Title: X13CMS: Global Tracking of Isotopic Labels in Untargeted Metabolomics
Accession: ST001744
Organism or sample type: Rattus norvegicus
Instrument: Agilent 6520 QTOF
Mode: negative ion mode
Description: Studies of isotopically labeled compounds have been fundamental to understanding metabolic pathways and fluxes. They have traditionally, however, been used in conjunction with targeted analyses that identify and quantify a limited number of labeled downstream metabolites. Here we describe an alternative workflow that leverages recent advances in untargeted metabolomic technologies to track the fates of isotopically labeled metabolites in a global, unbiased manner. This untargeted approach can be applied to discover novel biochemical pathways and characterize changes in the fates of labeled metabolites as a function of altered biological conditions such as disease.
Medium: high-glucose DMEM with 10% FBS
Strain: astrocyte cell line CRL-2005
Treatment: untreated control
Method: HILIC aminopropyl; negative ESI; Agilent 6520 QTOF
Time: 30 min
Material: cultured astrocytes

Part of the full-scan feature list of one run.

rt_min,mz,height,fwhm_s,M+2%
15.87,1360.531,2.9e3,22,-
15.87,1274.007,2.7e3,80,-
15.87,1118.013,2.5e3,24,-
15.87,1347.656,2.5e3,10,-
15.87,1313.997,2.5e3,14,-
15.87,1186.022,2.4e3,5,-
15.87,1401.517,2.4e3,10,-
15.88,1032.014,9.0e3,104,-
15.88,1067.000,8.8e3,147,-
15.88,990.515,8.7e3,110,-
15.88,1072.516,8.0e3,101,-
15.88,1207.533,6.0e3,82,-
15.88,1249.016,4.6e3,101,-
15.88,1237.525,3.7e3,39,-
15.88,1466.007,2.7e3,23,-
15.88,1421.998,2.5e3,7,-
15.90,1043.534,9.8e3,83,-
15.90,1264.996,8.6e3,132,-
15.90,1059.993,8.4e3,140,-
15.90,1195.012,8.2e3,100,-
15.90,1330.023,5.4e3,99,-
15.90,1277.522,4.7e3,78,-
15.90,827.524,3.9e3,90,-
15.90,1431.001,3.1e3,100,-
15.90,1347.478,3.1e3,9,-
15.90,1279.016,3.0e3,65,-
15.90,1375.000,2.8e3,54,-
15.91,1002.535,1.0e4,78,-
15.91,1148.998,5.8e3,140,-
15.91,1219.009,4.9e3,94,-
15.91,768.012,4.4e3,108,-
15.91,1045.029,3.9e3,99,-
15.91,1281.015,3.2e3,75,-
15.91,1208.521,2.9e3,8,-
15.91,1406.989,2.6e3,13,-
15.91,1355.002,2.5e3,7,-
15.93,839.011,4.1e3,135,-
15.93,1318.516,3.7e3,93,-
15.93,1085.528,3.0e3,65,-
15.93,1254.454,2.9e3,25,-
15.93,1513.002,2.8e3,74,-
15.93,1328.007,2.7e3,60,-
15.93,1438.008,2.5e3,27,-
15.95,908.513,8.4e3,118,-
15.95,1184.505,4.6e3,88,-
15.95,1384.009,2.9e3,42,-
15.95,1328.677,2.6e3,20,-
15.95,1552.996,2.4e3,8,-
15.95,1226.680,2.4e3,11,-
15.96,867.512,7.3e3,123,-
15.96,827.011,6.2e3,140,-
15.96,1347.994,5.8e3,125,-
15.96,1278.003,5.4e3,122,-
15.96,1359.006,5.3e3,99,-
15.96,1236.517,5.2e3,101,-
15.96,1248.533,4.8e3,88,-
15.96,1253.980,4.7e3,151,-
15.96,1400.012,4.2e3,93,-
15.96,1428.994,4.1e3,122,-
15.96,1265.493,3.6e3,97,-
15.96,1364.007,3.3e3,57,-
15.96,1254.433,2.7e3,11,-
15.96,1250.008,2.3e3,11,-
15.98,1371.531,3.2e3,42,-
15.98,1319.526,2.9e3,13,-
15.98,921.526,2.8e3,30,-
15.98,1465.344,2.4e3,14,-
15.98,1209.030,2.4e3,22,-
15.99,1032.524,5.8e3,102,-
15.99,797.523,5.6e3,12,-
15.99,909.524,5.6e3,114,-
15.99,1073.524,5.4e3,103,-
15.99,1337.000,3.1e3,47,-
15.99,1547.004,3.1e3,54,-
15.99,1359.534,3.0e3,14,-
15.99,1328.345,2.8e3,28,-
15.99,1539.994,2.8e3,38,-
15.99,1528.010,2.7e3,13,-
15.99,1301.352,2.6e3,29,-
15.99,449.058,2.4e3,10,-
16.01,1346.996,6.1e3,119,-
16.01,263.067,3.6e3,32,-
16.01,727.008,3.4e3,55,-
16.01,1499.998,3.4e3,41,-
16.01,783.024,2.4e3,22,-
16.02,868.011,7.8e3,130,-
16.02,1224.991,5.2e3,138,-
16.02,1278.525,3.5e3,57,-
16.02,1273.005,3.0e3,61,-
16.02,1268.016,2.7e3,8,-
16.02,869.034,2.6e3,24,-
16.02,1445.014,2.6e3,9,-
16.02,882.031,2.4e3,9,-
16.04,785.507,4.3e3,144,-
16.04,1511.992,3.7e3,113,-
16.04,1237.523,3.7e3,11,-
16.04,1062.000,3.7e3,140,-
16.04,1309.011,3.4e3,97,-
16.04,1211.006,3.0e3,46,-
16.04,1257.993,2.5e3,27,-
16.05,1237.011,5.6e3,108,-
16.05,1306.988,4.7e3,138,-
16.05,1429.993,4.3e3,115,-
16.05,1142.497,4.2e3,137,-
16.05,1254.983,3.6e3,153,-
16.05,1033.029,3.5e3,73,-
16.05,1483.010,2.9e3,74,-
16.05,1391.011,2.9e3,70,-
16.05,1130.478,2.7e3,14,-
16.05,1046.034,2.5e3,7,-
16.05,1355.008,2.4e3,6,-
16.05,1246.678,2.4e3,8,-
16.07,1182.996,1.0e4,140,51
16.07,1102.505,4.9e3,132,-
16.07,1114.525,4.8e3,84,-
16.07,1312.993,3.6e3,99,-
16.07,1265.650,2.9e3,26,-
16.07,1328.680,2.5e3,5,-
16.07,1487.979,2.3e3,8,-
16.09,1335.982,4.1e3,143,-
16.09,1266.498,4.0e3,98,-
16.09,1115.026,3.2e3,72,-
16.09,636.037,3.0e3,81,-
16.09,1026.016,2.8e3,9,-
16.09,1246.345,2.5e3,17,-
16.09,1048.478,2.4e3,8,-
16.10,1223.991,6.0e3,137,-
16.10,1319.005,4.4e3,121,-
16.10,1197.017,3.0e3,48,-
16.10,1536.018,2.6e3,52,-
16.12,1060.992,6.8e3,144,-
16.12,1154.516,6.4e3,92,-
16.12,1387.986,3.9e3,133,-
16.12,1307.507,3.4e3,100,-
16.12,1473.007,2.9e3,23,-
16.12,1208.523,2.6e3,5,-
16.12,964.035,2.5e3,8,-
16.13,991.524,6.1e3,106,-
16.13,1224.497,4.3e3,129,-
16.13,1336.975,3.3e3,97,-
16.13,1336.440,2.9e3,43,-
16.13,1421.990,2.8e3,9,-
16.13,192.066,2.7e3,12,-
16.13,786.524,2.7e3,43,-
16.13,1255.996,2.5e3,6,-
16.13,1294.461,2.4e3,9,-
16.15,1114.012,6.8e3,107,-
16.15,1196.007,6.2e3,118,-
16.15,1417.985,3.7e3,114,-
16.15,1074.025,3.5e3,88,-
16.15,1254.463,3.4e3,17,-
16.15,1457.988,3.3e3,114,-
16.15,1319.523,2.8e3,10,-
16.15,1347.465,2.8e3,11,-
16.15,1675.999,2.5e3,63,-
16.15,752.011,2.3e3,6,-
16.16,1306.498,3.2e3,98,-
16.16,1096.519,2.9e3,58,-
16.16,1186.024,2.5e3,16,-
16.16,1388.492,2.4e3,21,-
16.18,881.034,6.1e3,139,-
16.18,1061.504,5.0e3,133,-
16.18,868.523,4.8e3,120,-
16.18,1438.002,2.8e3,10,-
16.18,1297.001,2.6e3,28,-
16.20,1101.496,4.7e3,139,-
16.20,1293.984,4.4e3,136,-
16.20,732.985,2.5e3,14,-
16.21,1376.980,3.4e3,124,-
16.21,1510.998,3.1e3,84,-
16.21,1347.647,2.6e3,8,-
16.21,809.512,2.5e3,8,-
16.23,979.503,5.0e3,141,-
16.23,1183.496,4.1e3,136,-
16.23,1320.634,2.9e3,7,-
16.23,1062.513,2.7e3,8,-
16.23,1185.513,2.4e3,8,-
16.24,1019.495,5.3e3,141,-
16.24,1349.000,3.7e3,119,-
16.24,1499.983,3.0e3,65,-
16.24,1239.006,2.8e3,53,-
16.24,1321.003,2.7e3,81,-
16.24,1389.999,2.5e3,13,-
16.24,881.524,2.2e3,10,-
16.26,1141.993,6.6e3,132,-
16.26,1305.990,4.7e3,134,-
16.26,1225.507,3.9e3,121,-
16.26,1375.982,3.8e3,138,-
16.26,1359.505,3.0e3,8,-
16.26,1558.990,2.5e3,8,-
16.26,1377.482,2.4e3,8,-
16.26,1445.010,2.4e3,8,-
16.26,670.009,2.3e3,6,-
16.27,785.006,8.7e3,143,-
16.27,797.520,4.9e3,28,-
16.27,1060.495,4.8e3,144,-
16.27,978.494,4.7e3,147,-
16.27,1366.981,2.9e3,68,-
16.27,1459.989,2.6e3,48,-
16.27,212.060,2.5e3,8,-
16.27,1199.017,2.5e3,13,-
16.27,1238.328,2.4e3,7,-
16.29,586.973,3.8e3,16,-
16.29,744.507,2.6e3,16,-
16.29,1503.990,2.5e3,26,-
16.29,1283.983,2.4e3,9,-
16.29,926.983,2.4e3,11,-
16.31,1476.986,2.9e3,108,-
16.31,1446.000,2.9e3,7,-
16.31,1048.481,2.7e3,5,-
16.31,1347.480,2.6e3,8,-
16.31,1446.982,2.4e3,9,-
16.31,1519.999,2.4e3,7,-
16.31,1117.997,2.2e3,8,-
16.32,977.991,8.4e3,149,-
16.32,1026.016,2.7e3,10,-
16.34,1019.994,9.8e3,158,-
16.34,1254.480,3.2e3,6,-
16.34,1469.992,3.1e3,91,-
16.34,1593.999,2.9e3,55,-
16.34,1253.479,2.6e3,50,-
16.35,531.057,3.1e3,16,-
16.35,1389.506,2.7e3,62,-
16.35,1320.332,2.4e3,7,-
16.37,1021.508,2.8e3,50,-
16.37,1296.996,2.8e3,5,-
16.37,161.044,2.7e3,6,-
16.37,910.515,2.6e3,8,-
16.37,1437.996,2.5e3,8,-
16.38,1421.988,2.5e3,8,-
16.38,1294.464,2.3e3,5,-
16.40,1211.007,2.8e3,15,-
16.40,786.519,2.6e3,15,-
16.40,869.033,2.5e3,19,-
16.40,992.517,2.3e3,10,-
16.41,978.990,6.8e3,155,-
16.41,1102.996,6.0e3,158,-
16.41,1020.506,5.1e3,114,-
16.41,130.052,2.9e3,35,-
16.41,1418.459,2.4e3,12,-
16.41,1446.974,2.3e3,8,-
16.43,1225.997,3.2e3,129,-
16.43,1283.978,2.7e3,8,-
16.43,1150.004,2.4e3,11,-
16.45,1020.994,7.3e3,167,-
16.45,1295.486,3.1e3,99,-
16.46,1412.009,3.0e3,25,-
16.46,1033.514,2.5e3,23,-
16.46,1402.999,2.4e3,8,-
16.48,883.986,4.5e3,90,-
16.49,963.523,2.6e3,15,-
16.49,1185.503,2.5e3,24,-
16.49,1341.996,2.4e3,8,-
16.49,1409.996,2.4e3,10,-
16.51,591.037,2.3e3,15,-
16.51,1145.009,2.3e3,17,-
16.52,745.038,3.8e3,90,-
16.52,1319.527,2.7e3,7,-
16.52,882.031,2.7e3,53,-
16.52,1268.007,2.7e3,52,-
16.54,1307.995,2.9e3,123,-
16.54,964.029,2.8e3,40,-
16.54,1395.986,2.5e3,7,-
16.54,1130.480,2.5e3,14,-
16.54,1246.000,2.4e3,13,-
16.56,1211.984,4.7e3,142,-
16.56,1421.986,2.7e3,14,-
16.56,499.054,2.6e3,11,-
16.56,1144.502,2.5e3,19,-
16.57,334.048,1.0e4,102,-
16.57,1393.969,2.4e3,7,-
16.59,1256.987,2.5e3,24,-
16.59,1285.988,2.4e3,22,-
16.60,727.004,2.8e3,12,-
16.60,1481.987,2.7e3,20,-
16.62,1295.987,3.9e3,120,-
16.62,1336.466,3.0e3,36,-
16.62,1104.023,2.9e3,43,-
16.62,1033.017,2.7e3,6,-
16.62,1186.014,2.5e3,40,-
16.62,1171.478,2.5e3,9,-
16.63,937.492,4.8e3,161,-
16.63,504.968,3.6e3,13,-
16.63,732.988,3.0e3,12,-
16.63,1277.514,3.0e3,20,-
16.63,1500.988,2.6e3,16,-
16.65,801.989,3.4e3,35,-
16.65,1144.008,3.4e3,92,-
16.65,1062.505,2.8e3,50,-
16.65,951.513,2.5e3,16,-
16.65,1338.990,2.4e3,9,-
16.66,1170.975,4.1e3,149,-
16.66,1418.987,3.1e3,121,-
16.66,1487.956,3.0e3,86,-
16.66,1523.999,2.9e3,91,-
16.66,1231.998,2.8e3,61,-
16.66,1046.028,2.7e3,27,-
16.68,1324.454,2.4e3,8,-
16.70,1129.982,4.5e3,156,-
16.70,1172.480,3.6e3,102,-
16.70,1033.024,2.7e3,10,-
16.71,720.004,3.1e3,32,-
16.71,1212.472,2.9e3,61,-
16.71,171.036,2.8e3,15,-
16.71,1283.977,2.7e3,9,-
16.71,1289.527,2.7e3,12,-
16.71,1279.998,2.6e3,33,-
16.71,1202.971,2.6e3,54,-
16.71,1389.992,2.5e3,15,-
16.71,1433.981,2.4e3,10,-
16.73,1377.482,2.8e3,19,-
16.73,786.519,2.7e3,24,-
16.74,508.075,6.8e3,95,-
16.74,1184.498,3.8e3,52,-
16.74,1313.979,2.6e3,40,-
16.74,1297.986,2.3e3,7,-
16.76,836.082,7.0e3,99,-
16.76,951.022,2.7e3,24,-
16.76,1418.461,2.4e3,15,-
16.77,1510.975,2.7e3,16,-
16.77,1354.980,2.6e3,7,-
16.77,1459.972,2.4e3,27,-
16.79,754.079,6.2e3,103,-
16.79,938.502,5.0e3,150,-
16.79,1130.974,4.7e3,160,-
16.79,940.043,4.3e3,94,-
16.79,613.059,3.9e3,99,-
16.79,1254.482,3.4e3,60,-
16.79,1143.995,3.1e3,24,-
16.79,1196.514,2.8e3,20,-
16.79,968.494,2.5e3,6,-
16.79,918.064,2.4e3,12,-
16.79,1382.976,2.3e3,9,-
16.81,1294.977,4.4e3,142,-
16.81,1394.990,3.4e3,99,-
16.81,1284.976,3.4e3,142,-
16.81,1448.975,3.0e3,33,-
16.81,732.984,2.9e3,10,-
16.81,673.079,2.8e3,23,-
16.81,1161.986,2.5e3,43,-
16.81,1395.972,2.4e3,15,-
16.82,980.003,4.1e3,124,-
16.82,1050.494,2.7e3,35,-
16.82,1453.974,2.5e3,15,-
16.82,1445.966,2.5e3,23,-
16.84,1213.988,3.7e3,126,-
16.84,774.504,3.4e3,91,-
16.84,939.508,2.6e3,37,-
16.84,1436.973,2.3e3,6,-
16.85,1090.482,4.0e3,166,-
16.85,1079.985,2.8e3,47,-
16.85,1320.995,2.5e3,11,-
16.87,181.068,9.3e3,105,-
16.87,856.501,4.9e3,123,-
16.87,1049.482,4.3e3,134,-
16.87,1243.970,3.2e3,68,-
16.87,1285.978,2.8e3,24,-
16.87,1283.464,2.7e3,31,-
16.87,927.490,2.4e3,25,-
16.87,1477.969,2.3e3,8,-
16.88,284.050,8.7e3,87,-
16.88,815.500,3.8e3,159,-
16.88,449.056,3.2e3,42,-
16.88,1406.959,3.0e3,107,-
16.88,1464.960,2.6e3,17,-
16.88,918.053,2.6e3,9,-
16.88,1503.967,2.3e3,13,-
16.90,1269.986,2.8e3,35,-
16.90,1470.976,2.7e3,19,-
16.90,1296.985,2.6e3,29,-
16.90,815.993,2.6e3,20,-
16.90,1136.983,2.3e3,8,-
16.90,992.019,2.2e3,11,-
16.91,672.079,8.2e3,98,-
16.91,1213.486,3.5e3,145,-
16.91,837.077,2.8e3,26,-
16.91,192.066,2.7e3,16,-
16.91,1351.977,2.5e3,24,-
16.91,1259.991,2.4e3,9,-
16.91,980.506,2.4e3,13,-
16.93,426.073,9.3e3,98,-
16.93,590.077,6.9e3,101,-
16.93,897.502,4.8e3,154,-
16.93,1022.034,3.5e3,98,-
16.93,1334.977,3.3e3,129,-
16.93,916.001,3.2e3,43,-
16.93,202.047,3.1e3,30,-
16.93,1237.519,2.6e3,10,-
16.93,1214.990,2.5e3,24,-
16.93,1255.486,2.5e3,15,-
16.93,1407.983,2.3e3,8,-
16.95,752.006,3.8e3,57,-
16.95,1131.487,3.6e3,153,-
16.95,1242.468,2.8e3,23,-
16.95,1367.981,2.5e3,24,-
16.96,858.054,6.5e3,95,-
16.96,834.001,3.6e3,46,-
16.96,972.997,3.0e3,11,-
16.96,588.007,3.0e3,30,-
16.96,968.490,2.7e3,8,-
